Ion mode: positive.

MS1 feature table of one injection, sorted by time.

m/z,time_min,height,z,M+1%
405.262,9.51,8.9e3,-,-
217.104,9.51,8.2e3,-,-
229.142,9.51,6.7e3,-,-
236.070,9.51,4.7e3,1,12
220.023,9.55,5.2e3,-,-
531.405,9.55,4.9e3,-,-
553.388,9.56,1.1e4,1,33
450.291,9.56,2.6e3,-,-
166.107,9.58,5.5e3,-,-
236.073,9.64,3.3e3,-,-
217.104,9.65,8.2e3,-,-
361.239,9.66,2.8e3,-,-
166.104,9.69,5.6e3,-,-
236.070,9.70,3.4e3,-,-
217.104,9.76,7.9e3,-,-
229.142,9.77,6.4e3,-,-
532.378,9.79,5.0e3,-,-
166.107,9.80,5.1e3,-,-
236.073,9.80,3.3e3,-,-
236.070,9.82,3.6e3,-,-
236.073,9.86,3.7e3,-,-
229.142,9.90,6.5e3,-,-
236.070,9.92,3.6e3,-,-
393.216,10.00,7.4e3,-,-
316.933,10.00,7.4e3,-,-
310.313,10.00,7.3e3,-,-
141.000,10.00,7.0e3,-,-
167.994,10.00,5.4e3,-,-
280.097,10.00,5.3e3,-,-
100.112,10.00,3.6e3,-,-
382.312,10.00,2.6e3,-,-
166.104,10.01,5.6e3,-,-
149.084,10.01,3.7e3,-,-
808.580,10.02,1.0e4,-,-
786.597,10.02,9.6e3,-,-
229.142,10.02,7.2e3,-,-
493.312,10.09,1.1e4,-,-
217.104,10.09,8.6e3,-,-
236.073,10.12,4.6e3,-,-
406.262,10.12,2.9e3,-,-
194.156,10.12,6.4e3,-,-
357.137,10.17,3.2e3,-,-
248.055,10.18,3.4e3,-,-
229.142,10.19,7.0e3,-,-
166.104,10.20,5.3e3,-,-
230.141,10.20,2.6e3,-,-
430.378,10.20,6.3e3,-,-
429.371,10.21,9.0e3,-,-
532.383,10.22,6.1e3,-,-
229.139,10.23,6.7e3,-,-
248.055,10.24,3.6e3,-,-
226.952,10.24,2.9e3,-,-
450.290,10.26,3.1e3,-,-
236.070,10.40,5.1e3,-,-
236.073,10.41,4.8e3,-,-
220.023,10.47,5.1e3,1,14
137.107,10.49,3.9e3,-,-
164.119,10.49,3.5e3,-,-
152.118,10.49,2.8e3,-,-
123.091,10.50,1.2e4,-,-
141.001,10.50,8.8e3,-,-
167.995,10.50,6.9e3,-,-
393.214,10.50,6.8e3,-,-
280.097,10.50,6.7e3,-,-
316.932,10.50,6.3e3,-,-
212.072,10.50,5.2e3,-,-
318.931,10.50,4.6e3,-,-
382.319,10.50,2.9e3,-,-
111.091,10.51,1.7e4,1,8
138.103,10.51,9.1e3,-,-
150.102,10.51,6.8e3,-,-
109.076,10.51,5.6e3,-,-
103.130,10.51,2.5e3,-,-
97.076,10.53,9.8e3,-,-
810.596,10.53,4.9e3,-,-
149.081,10.53,4.5e3,-,-
199.188,10.55,3.4e3,-,-
279.092,10.56,9.4e3,-,-
194.153,10.56,7.8e3,1,14
185.114,10.56,8.4e3,1,8
338.339,10.56,3.0e3,-,-
171.185,10.56,2.5e3,-,-
229.142,10.57,1.2e4,-,-
532.384,10.57,7.7e3,-,-
316.928,10.58,3.3e3,-,-
669.417,10.58,2.0e4,1,34
145.263,10.58,1.7e4,-,-
217.104,10.58,1.5e4,-,-
121.966,10.58,1.5e4,-,-
359.240,10.58,1.4e4,1,19
149.931,10.58,1.1e4,-,-
713.445,10.58,9.2e3,1,36
123.964,10.58,7.7e3,-,-
218.151,10.58,6.5e3,-,-
326.876,10.58,5.3e3,-,-
62.931,10.58,4.3e3,-,-
204.124,10.58,4.3e3,-,-
191.128,10.58,4.1e3,-,-
447.905,10.58,3.5e3,-,-
441.296,10.58,3.0e3,-,-
158.965,10.59,1.9e4,-,-
148.087,10.59,1.1e4,-,-
189.113,10.59,6.2e3,-,-
162.102,10.59,4.0e3,-,-
177.113,10.59,3.8e3,-,-
175.097,10.59,2.8e3,-,-
309.088,10.59,1.0e4,-,-
524.274,10.59,8.0e3,-,-
213.114,10.59,3.2e3,-,-
749.514,10.60,1.4e4,-,-
896.544,10.60,1.2e4,-,-
818.594,10.60,9.9e3,-,-
806.083,10.60,1.2e4,-,-
721.481,10.60,1.2e4,-,-
723.045,10.60,1.2e4,-,-
784.866,10.60,1.2e4,-,-
785.067,10.60,1.1e4,-,-
830.556,10.60,1.1e4,-,-
257.939,10.60,1.1e4,-,-
797.512,10.60,8.6e3,-,-
868.537,10.60,8.4e3,1,65
781.059,10.60,8.2e3,-,-
784.063,10.60,8.2e3,-,-
216.950,10.60,8.0e3,-,-
520.338,10.60,6.4e3,-,-
820.607,10.60,6.3e3,-,-
223.990,10.60,6.1e3,-,-
860.614,10.60,5.6e3,-,-
738.525,10.60,5.1e3,-,-
776.553,10.61,1.9e4,1,75
381.743,10.61,1.9e4,2,37
702.546,10.61,1.8e4,-,-
795.602,10.61,1.8e4,-,-
735.582,10.61,1.8e4,-,-
339.219,10.61,1.8e4,-,-
425.782,10.61,1.7e4,-,-
383.789,10.61,1.7e4,2,51
815.689,10.61,1.6e4,-,-
721.585,10.61,1.6e4,-,-
372.777,10.61,1.4e4,-,-
805.073,10.61,1.4e4,-,-
401.766,10.61,1.4e4,-,-
405.786,10.61,1.4e4,-,-
716.514,10.61,1.3e4,-,-
689.557,10.61,1.2e4,1,69
336.220,10.61,1.1e4,-,-
346.257,10.61,1.1e4,-,-
422.227,10.61,1.1e4,-,-
700.526,10.61,1.1e4,-,-
416.778,10.61,1.1e4,-,-
331.843,10.61,1.0e4,-,-
837.614,10.61,1.0e4,1,67
395.755,10.61,9.2e3,-,-
763.044,10.61,9.0e3,-,-
797.623,10.61,8.8e3,-,-
773.059,10.61,8.7e3,-,-
788.041,10.61,8.4e3,-,-
753.537,10.61,8.1e3,-,-
404.285,10.61,7.5e3,-,-
450.733,10.61,7.5e3,-,-
828.533,10.61,7.0e3,-,-
399.977,10.61,6.8e3,-,-
701.546,10.61,6.7e3,-,-
758.035,10.61,6.7e3,-,-
410.764,10.61,5.9e3,-,-
777.063,10.61,5.8e3,-,-
803.515,10.61,5.3e3,-,-
486.743,10.61,4.9e3,-,-
611.540,10.61,4.4e3,-,-
373.757,10.61,4.3e3,-,-
522.353,10.61,4.1e3,-,-
526.294,10.61,3.8e3,-,-
603.533,10.61,1.9e4,1,28
594.481,10.61,1.9e4,1,42
472.732,10.61,1.8e4,1,43
601.517,10.61,1.7e4,1,37
421.228,10.61,1.6e4,2,65
575.502,10.61,1.6e4,1,43
627.532,10.61,1.3e4,1,44
242.913,10.61,1.3e4,-,-
394.749,10.61,1.2e4,2,64
471.721,10.61,1.0e4,-,-
385.281,10.61,9.7e3,-,-
378.206,10.61,9.2e3,-,-
928.495,10.61,8.8e3,-,-
370.750,10.61,8.5e3,-,-
386.764,10.61,8.3e3,-,-
370.248,10.61,8.1e3,-,-
717.578,10.61,7.4e3,-,-
485.740,10.61,7.3e3,-,-
294.833,10.61,7.3e3,-,-
264.268,10.61,7.1e3,-,-
360.848,10.61,7.1e3,-,-
605.550,10.61,7.0e3,-,-
422.734,10.61,7.0e3,-,-
490.813,10.61,6.9e3,-,-
265.900,10.61,5.9e3,-,-
802.512,10.61,5.7e3,-,-
369.738,10.61,5.7e3,-,-
450.299,10.61,5.6e3,-,-
